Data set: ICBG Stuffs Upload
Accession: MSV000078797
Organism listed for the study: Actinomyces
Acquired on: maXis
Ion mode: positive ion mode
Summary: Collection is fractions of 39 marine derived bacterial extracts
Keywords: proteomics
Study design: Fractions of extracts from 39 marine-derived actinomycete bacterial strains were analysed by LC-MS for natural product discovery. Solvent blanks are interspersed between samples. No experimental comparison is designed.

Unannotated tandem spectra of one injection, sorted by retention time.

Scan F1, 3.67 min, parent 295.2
104.1 <188> / 130.6 <224> / 131.1 <224> / 140.9 <188> / 146.1 <210> / 161.1 <999> / 198.9 <199> / 209.0 <206> / 276.9 <203> / 295.2 <302>

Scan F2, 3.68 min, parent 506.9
110.1 <703> / 131.1 <564> / 143.1 <474> / 156.1 <435> / 171.1 <748> / 213.1 <569> / 318.1 <999> / 382.2 <742> / 398.2 <631> / 486.3 <558>

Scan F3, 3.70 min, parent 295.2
91.1 <89> / 117.3 <50> / 120.1 <100> / 146.1 <71> / 160.1 <58> / 161.1 <999> / 162.1 <91> / 174.1 <55> / 270.9 <66> / 295.2 <338>

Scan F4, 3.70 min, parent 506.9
110.1 <427> / 143.1 <490> / 143.1 <999> / 156.1 <686> / 171.1 <463> / 254.1 <545> / 272.1 <490> / 311.1 <636> / 318.1 <418> / 337.6 <459>

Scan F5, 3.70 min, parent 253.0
104.4 <261> / 165.0 <240> / 180.9 <394> / 182.9 <309> / 186.9 <257> / 198.9 <952> / 199.9 <236> / 216.9 <326> / 218.9 <232> / 234.9 <999>

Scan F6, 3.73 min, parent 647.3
170.0 <302> / 264.1 <329> / 367.2 <247> / 368.9 <274> / 378.9 <274> / 456.5 <285> / 544.4 <296> / 565.7 <247> / 603.7 <280> / 647.3 <999>

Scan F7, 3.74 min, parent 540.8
129.1 <999> / 143.1 <977> / 155.1 <528> / 171.1 <876> / 175.1 <905> / 183.1 <775> / 255.1 <594> / 267.1 <753> / 272.2 <558> / 312.2 <731>

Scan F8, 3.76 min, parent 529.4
77.2 <394> / 144.1 <605> / 184.0 <401> / 201.1 <518> / 227.1 <999> / 270.1 <394> / 307.9 <401> / 347.1 <423> / 371.4 <481> / 382.4 <474>

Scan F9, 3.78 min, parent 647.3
244.2 <302> / 289.2 <296> / 390.2 <327> / 428.3 <370> / 451.8 <321> / 501.3 <327> / 557.2 <345> / 561.2 <407> / 629.3 <333> / 647.3 <999>

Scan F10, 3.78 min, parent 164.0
89.0 <360> / 98.5 <360> / 103.9 <299> / 107.0 <292> / 116.0 <306> / 125.0 <999> / 127.9 <306> / 134.0 <754> / 134.9 <360> / 155.0 <340>

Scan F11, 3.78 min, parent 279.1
81.2 <180> / 109.4 <216> / 146.8 <180> / 147.1 <999> / 148.1 <250> / 174.0 <170> / 177.1 <170> / 206.9 <240> / 219.9 <166> / 244.9 <193>

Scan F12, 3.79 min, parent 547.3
120.1 <309> / 130.1 <842> / 144.1 <497> / 155.1 <487> / 168.1 <340> / 183.1 <340> / 187.1 <999> / 229.1 <396> / 419.8 <314> / 460.1 <385>

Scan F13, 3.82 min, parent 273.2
100.0 <580> / 102.1 <999> / 112.0 <573> / 117.9 <264> / 140.1 <343> / 168.1 <633> / 180.9 <320> / 198.9 <328> / 204.9 <264> / 235.0 <509>

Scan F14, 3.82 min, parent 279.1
45.9 <47> / 67.5 <42> / 69.5 <41> / 120.1 <44> / 131.1 <47> / 132.1 <113> / 147.1 <999> / 148.1 <130> / 148.1 <63> / 211.5 <44>

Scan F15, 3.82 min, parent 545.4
102.1 <343> / 168.1 <999> / 169.1 <355> / 201.1 <808> / 243.1 <656> / 303.2 <423> / 367.2 <336> / 373.7 <370> / 385.2 <507> / 427.3 <404>

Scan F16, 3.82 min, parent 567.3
136.1 <203> / 167.1 <295> / 267.1 <245> / 307.2 <263> / 367.2 <373> / 379.7 <213> / 383.5 <213> / 392.1 <192> / 467.2 <323> / 567.3 <999>

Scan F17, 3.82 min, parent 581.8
127.2 <412> / 143.1 <607> / 149.3 <412> / 155.1 <526> / 171.1 <999> / 183.1 <635> / 184.1 <466> / 320.9 <513> / 497.3 <790> / 557.8 <391>

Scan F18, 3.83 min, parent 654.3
116.6 <445> / 160.0 <458> / 228.1 <354> / 233.1 <361> / 286.1 <361> / 340.1 <367> / 383.2 <354> / 452.2 <406> / 534.3 <380> / 654.3 <999>

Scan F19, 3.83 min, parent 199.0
61.3 <277> / 107.0 <264> / 121.0 <374> / 139.0 <317> / 139.0 <361> / 141.0 <528> / 152.9 <392> / 157.0 <999> / 158.0 <273> / 175.0 <770>

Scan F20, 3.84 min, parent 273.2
100.0 <999> / 102.1 <684> / 112.0 <266> / 116.0 <182> / 128.1 <192> / 144.1 <310> / 185.1 <188> / 195.9 <222> / 198.9 <304> / 235.0 <454>

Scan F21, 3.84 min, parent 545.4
102.1 <396> / 144.1 <339> / 165.1 <309> / 168.1 <522> / 185.1 <467> / 201.1 <999> / 227.1 <763> / 243.1 <738> / 267.1 <300> / 303.2 <506>

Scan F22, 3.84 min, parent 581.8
143.1 <731> / 171.1 <648> / 183.1 <654> / 255.1 <529> / 268.2 <577> / 398.2 <565> / 411.7 <595> / 412.2 <476> / 438.2 <470> / 555.3 <999>

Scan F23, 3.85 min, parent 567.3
86.1 <160> / 179.2 <172> / 267.1 <277> / 367.2 <365> / 383.2 <172> / 442.2 <165> / 467.2 <302> / 483.2 <205> / 567.3 <999> / 567.4 <357>

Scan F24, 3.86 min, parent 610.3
153.1 <715> / 171.1 <919> / 182.0 <670> / 183.2 <908> / 227.1 <738> / 353.2 <999> / 408.9 <681> / 488.9 <715> / 509.5 <919> / 603.3 <693>

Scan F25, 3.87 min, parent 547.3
100.0 <146> / 102.1 <189> / 144.1 <301> / 154.1 <172> / 185.1 <153> / 201.1 <999> / 202.1 <194> / 227.1 <170> / 243.1 <463> / 305.2 <137>

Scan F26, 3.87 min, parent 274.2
100.0 <475> / 102.1 <999> / 112.0 <318> / 138.1 <318> / 144.1 <359> / 165.1 <250> / 198.9 <253> / 201.1 <452> / 216.9 <312> / 234.9 <312>

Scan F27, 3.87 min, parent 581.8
127.1 <432> / 143.1 <999> / 143.1 <584> / 155.1 <556> / 171.1 <696> / 183.1 <802> / 268.1 <505> / 425.2 <685> / 439.2 <460> / 555.3 <623>

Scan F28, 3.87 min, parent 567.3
167.1 <346> / 267.1 <245> / 283.1 <365> / 319.6 <272> / 367.2 <288> / 383.2 <408> / 467.2 <291> / 483.2 <653> / 484.3 <272> / 567.3 <999>

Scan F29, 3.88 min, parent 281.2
59.5 <349> / 87.9 <282> / 100.1 <320> / 102.1 <999> / 112.0 <287> / 130.1 <287> / 147.1 <359> / 165.1 <459> / 217.9 <287> / 260.9 <306>

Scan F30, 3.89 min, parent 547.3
102.1 <493> / 112.0 <194> / 140.1 <199> / 144.1 <410> / 165.1 <200> / 201.1 <999> / 202.1 <229> / 243.1 <275> / 244.1 <229> / 305.2 <243>

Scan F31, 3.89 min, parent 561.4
102.1 <134> / 144.1 <392> / 154.1 <127> / 165.1 <172> / 201.1 <999> / 202.1 <169> / 243.1 <833> / 244.1 <187> / 319.2 <305> / 561.4 <224>

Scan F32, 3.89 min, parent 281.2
100.0 <390> / 102.1 <999> / 108.1 <143> / 112.0 <210> / 144.1 <215> / 146.0 <148> / 165.1 <201> / 197.9 <157> / 201.1 <423> / 268.9 <148>

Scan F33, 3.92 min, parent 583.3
183.1 <203> / 223.1 <77> / 283.1 <165> / 323.2 <60> / 383.2 <185> / 421.2 <45> / 423.2 <97> / 483.2 <357> / 484.2 <73> / 583.3 <999>

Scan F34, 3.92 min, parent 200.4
99.0 <999> / 102.1 <434> / 111.0 <419> / 112.0 <479> / 129.0 <449> / 138.0 <792> / 157.0 <449> / 159.0 <580> / 177.0 <636> / 183.0 <504>

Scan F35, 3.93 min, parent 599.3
102.1 <398> / 167.1 <368> / 199.1 <374> / 239.1 <999> / 256.1 <380> / 257.1 <975> / 258.1 <435> / 299.1 <386> / 302.1 <386> / 599.3 <386>

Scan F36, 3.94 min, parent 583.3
183.1 <212> / 237.1 <84> / 283.1 <213> / 284.1 <63> / 323.2 <147> / 383.2 <220> / 384.2 <63> / 483.2 <537> / 484.2 <126> / 583.3 <999>

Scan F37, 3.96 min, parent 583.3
116.1 <240> / 240.1 <221> / 269.2 <240> / 283.1 <303> / 284.1 <273> / 383.2 <292> / 445.8 <240> / 483.2 <389> / 518.3 <236> / 583.3 <999>

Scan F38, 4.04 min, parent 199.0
121.0 <275> / 125.1 <251> / 138.3 <251> / 139.0 <381> / 157.0 <999> / 159.0 <517> / 175.0 <521> / 175.0 <285> / 176.0 <420> / 177.0 <459>

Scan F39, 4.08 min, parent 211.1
50.7 <371> / 85.8 <383> / 89.0 <467> / 116.9 <485> / 123.0 <407> / 134.0 <945> / 138.1 <485> / 143.0 <999> / 154.1 <592> / 194.9 <449>

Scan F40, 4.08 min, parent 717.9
155.1 <554> / 171.1 <528> / 172.1 <439> / 270.1 <815> / 441.2 <471> / 442.2 <999> / 469.2 <522> / 484.3 <465> / 560.9 <426> / 648.9 <509>

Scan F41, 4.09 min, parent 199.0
116.9 <310> / 121.0 <606> / 139.0 <398> / 141.0 <328> / 157.0 <999> / 157.0 <278> / 159.0 <361> / 175.0 <796> / 177.0 <379> / 177.0 <278>

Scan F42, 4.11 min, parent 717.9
127.1 <296> / 143.1 <671> / 171.1 <999> / 228.1 <370> / 242.2 <315> / 255.1 <572> / 270.1 <392> / 285.2 <276> / 312.2 <424> / 425.2 <562>

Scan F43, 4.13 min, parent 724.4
143.1 <616> / 155.1 <459> / 158.1 <444> / 171.1 <494> / 183.1 <519> / 185.1 <454> / 211.2 <999> / 343.2 <666> / 496.8 <535> / 497.3 <444>

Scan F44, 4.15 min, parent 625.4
143.1 <295> / 171.1 <346> / 183.1 <339> / 223.1 <299> / 237.1 <387> / 350.2 <354> / 366.2 <383> / 565.3 <365> / 566.3 <354> / 625.3 <999>

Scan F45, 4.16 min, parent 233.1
71.0 <962> / 101.0 <888> / 115.1 <906> / 139.0 <943> / 158.9 <888> / 168.9 <833> / 178.9 <999> / 199.9 <833> / 209.4 <814> / 216.9 <870>

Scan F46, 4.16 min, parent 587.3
127.1 <460> / 144.1 <452> / 168.1 <591> / 183.1 <348> / 187.1 <400> / 201.1 <999> / 283.1 <360> / 385.2 <360> / 401.2 <426> / 585.4 <352>

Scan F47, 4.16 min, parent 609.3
127.1 <358> / 268.1 <139> / 307.2 <144> / 336.1 <144> / 364.2 <187> / 407.2 <137> / 422.8 <139> / 471.9 <150> / 607.3 <999> / 609.3 <504>

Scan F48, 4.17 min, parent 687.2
52.1 <364> / 125.1 <416> / 168.1 <999> / 272.2 <352> / 294.0 <347> / 352.0 <399> / 353.0 <531> / 370.0 <427> / 569.1 <399> / 571.1 <468>

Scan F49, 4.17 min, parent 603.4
144.1 <265> / 161.1 <240> / 201.1 <999> / 243.1 <512> / 244.1 <223> / 361.2 <285> / 397.2 <265> / 442.2 <271> / 452.7 <212> / 579.3 <289>

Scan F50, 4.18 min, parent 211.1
98.1 <418> / 116.9 <471> / 134.0 <573> / 139.0 <405> / 143.0 <577> / 153.1 <491> / 154.1 <999> / 173.0 <279> / 177.0 <413> / 211.1 <332>

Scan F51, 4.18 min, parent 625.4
183.1 <131> / 283.1 <120> / 352.2 <123> / 365.2 <551> / 383.2 <124> / 393.2 <148> / 394.2 <105> / 565.3 <131> / 625.4 <999> / 625.5 <133>

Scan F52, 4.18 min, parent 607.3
194.1 <84> / 233.1 <96> / 235.1 <99> / 307.2 <134> / 350.2 <98> / 499.7 <84> / 507.3 <86> / 548.8 <84> / 563.3 <86> / 607.3 <999>

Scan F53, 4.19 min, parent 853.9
171.1 <555> / 242.1 <999> / 243.1 <555> / 301.2 <533> / 321.8 <488> / 370.2 <674> / 416.2 <688> / 533.3 <518> / 748.4 <540> / 819.4 <681>

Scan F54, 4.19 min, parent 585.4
102.1 <779> / 112.0 <579> / 168.1 <999> / 183.1 <475> / 185.1 <859> / 187.1 <585> / 201.1 <524> / 304.1 <396> / 385.2 <634> / 387.2 <414>

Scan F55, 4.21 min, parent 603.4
144.1 <331> / 165.1 <382> / 201.1 <999> / 202.1 <231> / 243.1 <782> / 307.2 <227> / 361.2 <265> / 401.2 <413> / 507.3 <241> / 547.5 <241>

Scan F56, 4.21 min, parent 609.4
191.1 <100> / 221.1 <109> / 307.2 <149> / 375.2 <92> / 409.2 <115> / 460.8 <97> / 507.3 <105> / 563.4 <90> / 607.3 <999> / 609.3 <350>

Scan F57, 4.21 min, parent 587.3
100.0 <226> / 154.1 <281> / 168.1 <290> / 183.1 <307> / 187.1 <365> / 201.1 <999> / 202.1 <230> / 267.1 <290> / 385.2 <223> / 387.2 <223>

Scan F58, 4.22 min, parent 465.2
208.0 <254> / 211.6 <308> / 221.6 <236> / 299.9 <236> / 341.9 <245> / 376.6 <241> / 387.6 <241> / 398.1 <250> / 432.2 <277> / 465.2 <999>

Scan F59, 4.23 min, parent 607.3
161.1 <86> / 167.1 <72> / 201.1 <174> / 221.1 <84> / 244.1 <75> / 307.2 <129> / 389.2 <84> / 507.3 <119> / 563.4 <67> / 607.3 <999>

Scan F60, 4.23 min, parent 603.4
102.1 <277> / 144.1 <315> / 154.1 <169> / 201.1 <999> / 243.1 <472> / 244.1 <230> / 307.2 <290> / 401.2 <307> / 443.3 <165> / 507.3 <208>
